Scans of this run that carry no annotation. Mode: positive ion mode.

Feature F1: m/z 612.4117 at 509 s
strong (>30%): 612.4071
medium (5-30%): 282.2758 215.1364 206.1396 609.3474 447.2917 505.3327 157.0996 429.2832 593.5590 283.1703 186.1185 503.2462 368.3984 503.3198 610.3555 311.2969 389.2451

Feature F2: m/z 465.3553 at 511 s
strong (>30%): 465.3549
medium (5-30%): 353.2289 368.3502 311.2937 177.1119
weak (<5%): 109.1021 260.0168 217.1195 400.2077 311.3219 134.9966 379.0282 110.0956 132.0997 138.1163 176.0658 267.1169 102.0930

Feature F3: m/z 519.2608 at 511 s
strong (>30%): 519.2624
medium (5-30%): 307.1084 517.3186 517.3666 308.1300 283.2595 516.3592 256.1653 363.1740 381.3306 282.1412 252.2320 181.0891 119.0044 187.0518 409.1711 345.2191 474.3607

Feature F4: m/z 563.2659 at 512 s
strong (>30%): 563.2646
medium (5-30%): 504.2592 561.3647 175.0359 368.3643 408.1568 267.1201 290.1139 102.9404 176.0658 251.2574 364.1870 365.2614 207.2086 560.5375 307.1480 193.0814 310.1655

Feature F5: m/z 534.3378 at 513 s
strong (>30%): 534.3405
medium (5-30%): 422.2189 363.1767 222.1143 419.2355 307.1080 497.2762 423.2277 420.2412 387.9153 299.1113 366.1529 107.0487 420.9792 378.1926 257.9501 335.2203 364.1736

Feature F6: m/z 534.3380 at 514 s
strong (>30%): 534.3398
medium (5-30%): 422.2101 478.2775 363.1755 423.2120 364.1731 125.0870 224.1168 207.1138 486.7840 307.1927 251.0585 361.1803 497.2936 531.5681 263.2705 147.1148 210.8699

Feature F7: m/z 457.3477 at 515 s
strong (>30%): 457.3454
medium (5-30%): 323.1788 176.0600 311.2265 233.0275 295.2212 177.0876 336.7485 289.9743 394.2794 221.1919 255.1190 455.3682 165.1227 369.2224 287.1310 415.3116 184.8884

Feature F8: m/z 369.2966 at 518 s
strong (>30%): 369.2971 324.3217
medium (5-30%): 325.3303 83.0891 324.6821 107.9741 113.0964 147.1150 283.2708 134.0854 167.0007 250.2593 163.1618 112.0839 267.2759 347.3891 340.3116 237.0937

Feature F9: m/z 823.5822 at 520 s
strong (>30%): 523.4692 524.4774
medium (5-30%): 762.5130 823.5796 301.1169 580.5727 258.9729 157.0883 421.2568 283.1060 297.9265 233.1131 336.3263 438.2888 388.2915 599.3892 550.8535 422.2529

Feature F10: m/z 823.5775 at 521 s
strong (>30%): 523.4759
medium (5-30%): 524.4767 762.5003 301.1135 823.5795 137.1319 187.1279 323.1075 388.8510 654.2874 685.4423 505.3348 740.1377 551.5243 387.2376 467.2039 476.8395 686.4416

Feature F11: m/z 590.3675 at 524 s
strong (>30%): 590.3639
medium (5-30%): 223.1005 530.3456 531.3485 280.1498 95.0869 283.2807 575.8350 234.1505 304.1449 287.1719 415.2596 77.9646 135.0034 264.1617 418.2191 328.9731 318.1812

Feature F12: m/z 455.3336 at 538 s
strong (>30%): 455.3338
medium (5-30%): 184.8927 189.8766 124.9939 228.2008 181.0462 156.0623 209.2279 373.1604 430.3260 185.1646 297.1376 323.1051 353.2232 235.1326 151.0690 327.8996 406.4034

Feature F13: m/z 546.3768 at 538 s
strong (>30%): 546.3743 434.2498 543.3846
medium (5-30%): 437.2138 314.2117 322.1257 435.2618 225.0742 432.2452 544.3778 276.1557 481.2304 73.9764 304.2906 200.1360 217.1209 315.7923 543.4410

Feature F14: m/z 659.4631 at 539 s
strong (>30%): 607.3904 551.3267
medium (5-30%): 495.2594 186.1272 233.1735 608.3920 244.1676 157.1098 389.2416 133.0862 657.4077 244.2018 115.0753 195.1475 447.3157 273.1875 360.1916 117.0929

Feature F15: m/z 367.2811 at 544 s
strong (>30%): 324.3281
medium (5-30%): 149.1378 278.1220 187.1447 97.1000 181.0945 295.1435 183.1818 205.1848 179.0831 96.0782 323.0868 365.1551 325.3275 299.9269 187.1882 364.6652 365.2653

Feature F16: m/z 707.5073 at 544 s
strong (>30%): 707.5062 563.5018
medium (5-30%): 663.4520 607.3802 495.2672 664.4503 551.3276 705.5151 564.4987 552.3264 336.2680 333.1984 608.3945 347.2932 496.2722 643.0138 538.2773 160.1216

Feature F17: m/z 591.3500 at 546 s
strong (>30%): 591.3483 281.1346 235.1313
medium (5-30%): 531.3276 479.2217 419.1898 309.2588 165.1866 281.0898 93.0949 191.0698 504.9104 138.0506 589.4062 299.1440 138.0927 254.1548 245.1176

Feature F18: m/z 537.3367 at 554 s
strong (>30%): 537.3379 535.3234 213.0761
medium (5-30%): 283.2625 128.9358 167.0723 236.1316 115.9554 236.1911 139.0919 425.2156 250.1483 196.0646 214.1153 149.0645 195.0721 127.1139 111.1177

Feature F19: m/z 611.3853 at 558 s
strong (>30%): 611.3887
medium (5-30%): 371.2180 262.1847 533.3250 609.3380 386.2213 595.5591 115.0930 341.2030 196.8645 448.3627 608.7445 175.1540 204.1308 262.1525 470.3030 305.9988 341.1626

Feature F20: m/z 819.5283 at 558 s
strong (>30%): 157.0820 685.4339 184.0732 817.5045
medium (5-30%): 686.4402 523.4590 511.2780 309.1331 301.1140 524.4877 95.0849 525.1344 157.1243 523.8278 197.1295 371.7366 274.1738 161.0483

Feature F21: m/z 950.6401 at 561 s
strong (>30%): 288.1942
medium (5-30%): 286.1806 289.2007 287.1861 215.1440 947.6542 685.4376 181.7854 260.9218
weak (<5%): 195.0838 166.1019 645.5167 288.2526 259.1650 286.1289 286.2231 231.1596 283.2611

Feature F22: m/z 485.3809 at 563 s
strong (>30%): 485.3805
medium (5-30%): 180.0687 118.0868 369.2196 109.1009 243.1407 209.0728 423.2994 236.1307 171.1157 225.0677 321.1245 472.3324 343.1563 162.0441 258.1035 241.1208 324.8186

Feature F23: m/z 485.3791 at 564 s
strong (>30%): 485.3801
medium (5-30%): 182.9691 296.9115 165.1638 146.0608 197.1548 283.2641 97.1018 226.0856 247.1588 161.0182 125.9402 183.1090 399.2098 433.8756 320.2449 225.0704 150.1322

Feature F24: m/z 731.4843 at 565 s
strong (>30%): 686.4369 687.4404
medium (5-30%): 688.4447 685.4304 590.5230 589.5142 184.0762 592.5463 687.3462 591.5350 573.4891 649.4868 674.6572 670.4246 232.1336
weak (<5%): 109.0987 686.7261 687.5462

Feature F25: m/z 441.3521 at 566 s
strong (>30%): 441.3528
medium (5-30%): 230.2472 140.9716 144.0831 310.3086 128.0638 438.4994 439.3327 439.5043 399.2412 147.0859 266.0681 280.0809 89.9608 183.0658 299.2513 284.0841 189.0965

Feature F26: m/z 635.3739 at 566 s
strong (>30%): 635.3675 251.0880 209.0814 633.4092 632.4186
medium (5-30%): 181.0859 211.0979 217.1690 313.1269 137.1320 269.1444 206.0053 576.3506 119.0975 234.1427 325.1579 335.2511 360.1874

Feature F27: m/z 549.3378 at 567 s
strong (>30%): 549.3365 489.3159 280.1642 437.2187 185.0845 376.1860 113.0710 184.0825 225.1233
medium (5-30%): 291.1539 547.4264 308.1622 183.0646 155.0753 216.1595 265.0705 177.1884 203.0881

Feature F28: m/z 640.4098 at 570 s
strong (>30%): 640.4031 87.0447 637.3937 229.1449
medium (5-30%): 200.1182 89.0638 133.0846 210.1172 285.1186 175.1322 308.1378 146.0871 203.1262 211.0943 319.2151 287.2055 304.8525 238.1151

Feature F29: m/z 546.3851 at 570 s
strong (>30%): 434.2510 543.4187 185.0801 437.2110 167.0694 377.1958 183.0620 165.0565 489.3228 433.2255 432.2279 186.0853 145.1013 184.0732 209.0984 203.0685 223.0930 205.1104

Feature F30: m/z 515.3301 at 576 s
strong (>30%): 403.2027 347.1364 404.2057
medium (5-30%): 459.2640 348.1418 460.2744 291.0769 256.2626 461.2776 197.0367 253.0912 263.2868 473.2654 482.9454 372.1700 138.9351 215.0533 157.0945

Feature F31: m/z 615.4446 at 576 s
strong (>30%): 615.4425
medium (5-30%): 177.1106 613.4254 285.8427 202.0895 299.2658 588.8881 416.7273 358.1870 89.0566 133.0907 202.9581 231.1622 241.0957 522.1368 372.1585 436.8203 490.7442

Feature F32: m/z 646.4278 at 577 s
strong (>30%): 646.4307
medium (5-30%): 586.4047 644.4124 280.1543 642.9260 403.2018 535.3038 223.0983 474.2798 283.1186 475.2803 262.1421 242.1083 241.1066 212.7826 281.1535 477.2456 207.1341

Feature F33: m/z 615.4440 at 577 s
strong (>30%): 615.4427
medium (5-30%): 613.4235 256.2352 45.9490 312.2924 348.2605 564.2921 377.2884 611.8982 326.2171 465.4403 145.1014 464.2702 505.3222 539.2967 612.5475 313.3032 193.0150

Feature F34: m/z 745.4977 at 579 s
strong (>30%): 745.4944 685.4474 663.4606 686.4764 607.3868 608.3896 686.4410 552.3262
medium (5-30%): 687.4474 175.1342 496.2722 665.4562 551.3273 184.0717 604.5356 618.8407 603.5300 230.2592

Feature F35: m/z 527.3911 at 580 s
strong (>30%): 527.3915
medium (5-30%): 184.8858 145.1036 147.1365 283.2593 355.0709 521.1422 244.8481 107.0835 399.2729 97.0665 423.7158 465.2596 359.2410 441.2896 242.0998 109.1027 222.1085

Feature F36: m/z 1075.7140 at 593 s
strong (>30%): 685.4376 686.4376 413.2671
medium (5-30%): 687.4406 414.2706 593.4603 413.3495 313.2712 735.2786 686.9911 688.4310
weak (<5%): 691.0789 692.7137 411.9361 648.9088 670.2850 344.1322 570.6988

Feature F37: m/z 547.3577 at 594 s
strong (>30%): 157.0827 413.2689
medium (5-30%): 324.1452 301.1341 414.2680 120.0865 211.1440 204.1432 399.3003 545.4013 202.1231 545.3610 263.1799 151.0686 181.1234 182.0073 494.0031 247.1964

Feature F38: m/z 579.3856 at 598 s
strong (>30%): 579.3877
medium (5-30%): 577.3684 537.3151 576.5289 465.2415 577.2045 211.0894 519.3649 467.2630 521.3036 163.1440 282.2755 459.9323 466.2531 81.0719 200.1161 87.0454 166.0975

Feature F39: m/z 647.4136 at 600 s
strong (>30%): 647.4109
medium (5-30%): 281.1390 587.3940 645.4824 235.1298 157.1220 297.1822 157.1445 538.3410 535.2880 645.4310 432.2870 492.3268 95.0889 350.3708 252.1972 362.1932 475.3074

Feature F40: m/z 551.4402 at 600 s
strong (>30%): 225.1228 355.2582 549.3538 151.1203 467.3885 439.3754 439.3213 243.1376 339.1355 551.4476 310.2506 342.7732 440.3719 179.1228 219.1041 326.2207 437.2687 89.0338

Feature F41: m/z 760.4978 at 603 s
strong (>30%): 760.4999
medium (5-30%): 299.0618 360.0238 359.0273 239.0949 415.0384 293.1732 355.0634 263.0947 237.1087 281.0502 429.0887 504.1002 758.0261 430.0854 149.0423 301.0572 758.4828

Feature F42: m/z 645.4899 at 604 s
strong (>30%): 645.4927
medium (5-30%): 263.1256 235.1364 87.0453 161.1036 587.3874 643.3862 133.0882 281.1349 450.3260 476.2750 240.1055 498.2762 603.4830 99.1179 525.1201 473.9568 125.0891

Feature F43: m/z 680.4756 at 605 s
strong (>30%): 551.3264 607.3890 663.4540 495.2625 677.4183 552.3292 239.0907 608.3892
medium (5-30%): 439.1938 477.3224 664.4572 496.2683 678.4354 195.1008 237.0763 567.3172 577.4461 193.0873

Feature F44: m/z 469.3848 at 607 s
strong (>30%): 469.3839
medium (5-30%): 466.4451
weak (<5%): 132.0995 242.9575 355.1048 189.0502 204.0925 254.2532 133.9866 433.2504 200.9523 283.1870 102.9100 451.2890 467.2001 89.0562 435.3715 241.7320

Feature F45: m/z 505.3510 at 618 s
strong (>30%): 505.3507 393.2251 503.2839 395.2393
medium (5-30%): 170.0491 457.2845 169.0492 396.2477 185.0517 115.0736 201.1138 341.1864 445.1716 360.3817 155.1083 107.9663 134.1092 200.8658

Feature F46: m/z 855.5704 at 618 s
strong (>30%): 855.5767
medium (5-30%): 852.5372 851.5164 415.2206 433.2417 516.3327 200.1171 301.0961 217.0880 83.1094 346.1763 798.5181 314.1742 117.0912 353.1873 315.1439 611.4827 360.1723

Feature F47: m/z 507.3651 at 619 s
strong (>30%): 507.3631
medium (5-30%): 395.2385 505.3447 371.1637 393.2118 229.1478 189.1624 279.1737 171.1442 271.1378 99.0785 243.1157 121.1041 207.1398 224.9333 274.2762 198.8668 250.1776

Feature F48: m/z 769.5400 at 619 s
strong (>30%): 769.5302 712.4690 389.2109 288.1589 352.1758 421.2538
medium (5-30%): 573.3525 100.1201 334.1723 233.1736 316.1612 164.0162 477.3092 605.3911 422.2596 268.1384 605.4290 766.4894

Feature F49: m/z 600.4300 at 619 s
strong (>30%): 600.4237 225.0762 490.3131 488.2951 227.0880 376.1736
medium (5-30%): 179.0111 265.1320 140.0739 281.1435 459.3531 313.3313 261.0082 352.2413 493.2976 207.0625 223.1658 225.1122

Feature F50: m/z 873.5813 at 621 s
strong (>30%): 873.5732 813.5574
medium (5-30%): 869.5883 222.1185 229.1416 289.0918 213.1015 203.1251 621.4272 495.3392 242.2886 118.0844 405.2457 814.5557 87.0454 849.3331 791.5696 620.4150

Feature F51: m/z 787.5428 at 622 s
strong (>30%): 787.5509 727.5157
medium (5-30%): 705.5442 729.5294 124.0898 786.0399 326.1707 603.7726 458.9786 87.0456 176.0685 306.1371 382.2474 661.3966 728.5365 198.0884 97.0628 117.0887

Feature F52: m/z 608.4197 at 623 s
strong (>30%): 605.3989 608.4239 606.4064 547.3953 225.0739 495.2881 545.3867 226.0784
medium (5-30%): 207.0669 493.2696 227.0922 433.2571 209.0814 207.1113 435.2684 606.6781 239.0508 490.3132

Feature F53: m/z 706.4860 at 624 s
strong (>30%): 706.4882
medium (5-30%): 563.5076 646.4606 336.1409 704.4737 647.4698 262.1073 351.2273 438.7840 704.5249 111.1200 567.3208 633.7715 165.0924 215.1468 280.1346 157.1196 596.3364

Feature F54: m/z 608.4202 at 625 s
strong (>30%): 608.4217 605.3991 606.4020 495.2893 493.2808 227.0884
medium (5-30%): 496.2936 181.0864 225.0784 283.2576 604.4516 207.0653 102.0890 107.9680 547.3962 197.0824 376.2506 545.3887

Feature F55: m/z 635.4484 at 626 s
strong (>30%): 635.4457 633.4370 521.3082 523.3212 419.2332
medium (5-30%): 158.0878 476.3105 475.3013 633.3638 307.1017 109.1028 153.1111 312.2940 202.1348 346.1822 255.1860 633.9296 364.1790

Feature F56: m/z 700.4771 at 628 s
strong (>30%): 700.4716 698.5153
medium (5-30%): 697.5107 698.6216 117.0971 698.4419 273.1774 698.9542 87.0454 321.1062 306.1450 107.9658 393.2187 629.3794 640.4564 679.4828 215.1439 287.2661

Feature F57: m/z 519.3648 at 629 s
strong (>30%): 519.3668 363.1761 517.3421 307.1078 407.2384
medium (5-30%): 461.3607 516.3581 251.0488 517.2931 516.4922 288.2171 83.0963 517.4641 184.8859 251.0177 296.1243 323.1507 447.2986

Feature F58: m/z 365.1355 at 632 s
strong (>30%): 365.1402 183.1820 363.1790 363.3343 107.0900 205.0853 284.2893 275.3180 219.0309 254.0732 207.1316 198.9148 152.1169 249.0693 221.1336 349.3489 324.3282 238.2526

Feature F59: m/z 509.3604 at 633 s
strong (>30%): 509.3633
medium (5-30%): 397.2354 507.3308 120.9688 297.0734 228.2267 240.2300 283.3017 345.1595 226.2477 481.2710 128.1498 133.0843 507.4739 82.9426 148.1589 184.8866 243.1908

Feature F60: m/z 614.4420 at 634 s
strong (>30%): 614.4396
medium (5-30%): 502.3187 283.2616 149.0604 321.1323 439.2142 463.2484 176.0662 573.3091 612.4484 233.9429 331.2424 355.2672 573.3636 560.0704 215.2056 235.0967 429.3175

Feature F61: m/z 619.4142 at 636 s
strong (>30%): 619.4214
medium (5-30%): 507.2891 617.4500 395.1632 574.3608 573.3510 617.8960 215.0675 616.3947 314.3097 175.1301 338.3445 123.0454 538.4427 311.1983 132.1017 559.8889 615.4277

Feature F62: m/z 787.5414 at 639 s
strong (>30%): 787.5433
medium (5-30%): 785.5168 87.0462 786.0157 203.1268 387.2422 133.0885 385.1872 360.2105 157.1055 305.1443 632.2609 146.9800 328.1553 89.0469 229.1418 533.3073 749.5139

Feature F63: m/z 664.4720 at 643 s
strong (>30%): 664.4735 607.3875 495.2662 551.3284 552.3438 608.3961 496.2689 290.2154 661.4601
medium (5-30%): 439.2035 609.4013 523.4594 311.2925 532.3713 662.4630 553.3524 492.3323 175.1345

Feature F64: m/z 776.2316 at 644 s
strong (>30%): 355.0697 359.0274 356.0706 429.0916 371.1040
medium (5-30%): 341.0149 357.0678 223.0612 285.0076 299.0628 445.1313 372.0986 221.0830 297.0840 300.0576 773.5832 373.0967 224.0701

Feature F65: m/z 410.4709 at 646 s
strong (>30%): 410.4713
medium (5-30%): 248.0879 291.3374 298.3486 101.0712 123.1428 215.2517 186.2211 408.2571 242.2792 211.0954 151.1399 214.2527 159.0893 272.3241 95.0889 110.0977 116.0498

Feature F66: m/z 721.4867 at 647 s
strong (>30%): 721.4852 719.4617
medium (5-30%): 577.5232 578.5174 267.0837 175.1306 447.2865 659.4500 661.4722 308.2883 459.2170 285.0953 117.0951 579.5136 191.1444 221.0822 87.0474 279.3300

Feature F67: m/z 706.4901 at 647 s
strong (>30%): 704.4621 663.4430 390.2761 563.5057 662.1226 489.2794 703.4890 576.1932 260.1707 664.4930 703.4065 203.1294 650.2119 591.3855 405.2262 292.2204 253.2180 287.1957

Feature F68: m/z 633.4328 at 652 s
strong (>30%): 633.4346
medium (5-30%): 521.3106 522.3131 631.3914 630.5104 409.1831 605.2559 117.0925 577.3867 464.1273 157.1240 280.1535 481.3465 499.4434 573.4743 167.0721 165.1020 168.9738

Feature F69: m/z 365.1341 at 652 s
strong (>30%): 162.0485 184.1708 249.1465 270.1130 270.2734 306.1616 133.0835 137.0595 225.2845 109.1004 85.0958 265.2283 324.3119 183.1810 294.7871 83.9882 363.1657 277.0511

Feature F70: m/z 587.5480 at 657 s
strong (>30%): 587.5482
medium (5-30%): 124.1102 585.4733 311.2916 123.0413 219.1776 543.4965 176.0630 475.0057 442.1466 157.1220 224.9870 582.8593 274.1623 477.3222 90.9801 233.1827 455.3950

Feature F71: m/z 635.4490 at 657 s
strong (>30%): 635.4494 633.4330
medium (5-30%): 523.3268 521.3090 524.3303 522.3223
weak (<5%): 521.3960 311.2926 409.1806 411.1967 207.1399 446.2613 156.1767 527.3653 633.1741 111.1222 525.3256 176.0673

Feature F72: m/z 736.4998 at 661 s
strong (>30%): 736.5027 733.4883 734.5054 239.0929
medium (5-30%): 733.9786 164.0105 623.3971 675.4872 673.5023 734.5836 621.3508 733.5648 624.3768 732.5334 165.0160 492.3334 230.0458 495.3139

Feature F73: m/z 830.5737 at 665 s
strong (>30%): 830.5732
medium (5-30%): 828.5545 175.1302 233.1723 334.1622 299.0617 356.0667 335.1708 827.7343 156.1366 352.1788 147.0762 253.1795 157.1143 81.0755 334.1998 355.0736 273.1838

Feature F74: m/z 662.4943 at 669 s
strong (>30%): 662.4979 550.3653
medium (5-30%): 420.3065 551.3815 659.3729 87.0455 602.4440 295.1912 496.2557 660.5117 660.9512 448.2982 478.9739 157.0871 573.9808 601.4393 599.6125 249.1786

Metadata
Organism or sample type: Pseudomonas aeruginosa
MS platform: maXis
Preparation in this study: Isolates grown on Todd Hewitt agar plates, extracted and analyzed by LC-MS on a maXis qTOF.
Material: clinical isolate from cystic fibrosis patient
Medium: Todd Hewitt agar
Project: CF Strains Todd Hewitt Agar
Tags: Cystic fibrosis, bacterial isolates
